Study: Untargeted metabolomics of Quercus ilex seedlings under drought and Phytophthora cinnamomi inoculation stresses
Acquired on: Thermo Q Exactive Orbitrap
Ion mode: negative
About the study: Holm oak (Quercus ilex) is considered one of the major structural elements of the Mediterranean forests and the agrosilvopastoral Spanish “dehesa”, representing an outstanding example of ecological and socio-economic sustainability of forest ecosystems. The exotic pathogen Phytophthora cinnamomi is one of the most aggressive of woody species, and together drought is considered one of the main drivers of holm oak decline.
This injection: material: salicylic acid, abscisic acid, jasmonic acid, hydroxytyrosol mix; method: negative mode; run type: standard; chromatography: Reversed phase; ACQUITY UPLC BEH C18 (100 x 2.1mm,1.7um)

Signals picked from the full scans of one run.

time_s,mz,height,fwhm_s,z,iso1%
388,284.8859,8.2e4,8,-,-
388,99.9255,3.8e5,33,-,-
388,268.8772,9.5e4,39,-,-
388,368.8888,9.4e4,36,-,-
388,246.9359,7.5e4,12,-,-
389,399.8480,1.1e5,41,-,-
389,130.9835,1.0e5,39,-,-
389,309.8560,8.8e4,18,-,-
389,187.9415,8.3e4,15,-,-
390,171.1024,5.3e5,6,-,-
390,257.1391,4.8e5,3,-,-
390,354.8510,9.0e4,41,-,-
390,250.8937,8.2e4,37,-,-
390,286.8638,7.6e4,11,-,-
391,112.4214,4.7e5,5,-,-
391,232.9317,2.0e5,21,-,-
391,374.9058,1.0e5,41,-,-
391,110.9853,9.2e4,10,-,-
391,535.8236,8.2e4,5,-,-
392,211.0973,4.4e5,4,-,-
392,185.0816,1.7e5,6,-,-
392,240.9284,1.5e5,26,-,-
392,101.9410,1.3e5,42,-,-
392,180.9218,1.2e5,104,-,-
392,343.9053,1.1e5,41,-,-
392,197.8947,8.7e4,13,-,-
392,96.9600,4.4e5,64,-,-
392,113.0009,1.5e5,20,-,-
392,462.8778,1.1e5,42,-,-
393,322.9133,8.8e5,44,-,-
393,112.4195,7.1e5,6,-,-
393,134.8944,2.9e5,45,-,-
393,163.0610,1.4e5,60,-,-
393,443.8646,9.9e4,41,-,-
393,288.9359,7.6e4,23,-,-
394,458.8880,2.0e5,30,-,-
394,317.9507,1.1e5,13,-,-
394,388.8745,9.9e4,24,-,-
394,351.9041,9.3e4,22,-,-
394,213.9104,9.2e4,44,-,-
394,238.8804,9.1e4,41,-,-
394,306.8675,8.0e4,39,-,-
395,316.8963,4.8e5,45,-,-
395,384.8836,3.2e5,43,-,-
395,300.9186,1.1e5,43,-,-
395,191.0559,8.2e4,41,-,-
396,520.8581,1.1e5,19,-,-
396,152.9043,1.1e5,42,-,-
396,325.1837,9.4e4,7,-,-
396,532.8413,8.7e4,11,-,-
396,446.9051,2.5e5,35,-,-
396,330.8986,1.1e5,40,-,-
396,507.8745,1.0e5,31,-,-
396,112.9534,1.0e5,44,-,-
396,582.8795,9.7e4,29,-,-
396,161.0353,9.1e4,8,-,-
396,253.9182,7.5e4,4,-,-
397,269.1391,4.1e5,6,1,17
397,390.9008,3.9e5,43,-,-
397,112.4220,2.3e5,6,-,-
397,334.8691,1.4e5,42,-,-
397,442.8720,1.2e5,19,-,-
397,362.9404,1.2e5,36,-,-
397,248.9184,1.1e5,11,-,-
397,113.9261,8.2e4,15,-,-
397,110.9854,7.9e4,4,-,-
397,128.0351,7.8e4,22,-,-
398,328.9030,2.6e5,44,-,-
398,526.8751,1.1e5,41,-,-
398,320.8895,1.1e5,22,-,-
398,328.8794,1.0e5,40,-,-
399,101.9336,1.1e6,24,-,-
399,113.0241,4.3e5,12,-,-
399,157.0116,9.5e4,84,-,-
399,143.9350,8.4e4,19,-,-
399,229.8738,7.5e4,14,-,-
400,113.0163,1.1e5,40,-,-
400,290.8532,7.6e4,32,-,-
401,204.1152,1.0e6,4,-,-
401,112.4201,8.5e5,5,-,-
401,113.5547,8.1e5,10,-,-
401,139.0761,7.2e5,4,-,-
401,323.0839,6.0e5,3,-,-
401,461.0738,5.5e5,4,-,-
401,167.0710,4.9e5,4,-,-
401,248.9708,4.5e5,11,-,-
401,125.0605,4.3e5,4,-,-
401,481.0643,4.3e5,3,-,-
401,389.0744,4.1e5,4,-,-
401,519.0619,3.9e5,4,-,-
401,445.0578,3.7e5,4,-,-
401,411.0590,3.2e5,4,-,-
401,91.4604,3.1e5,6,-,-
401,499.0283,2.8e5,3,-,-
401,529.0603,2.7e5,4,-,-
401,394.0715,2.7e5,3,-,-
401,163.0761,2.7e5,3,-,-
401,950.7604,2.6e5,4,-,-
401,392.0563,2.3e5,3,-,-
401,441.0451,2.2e5,2,-,-
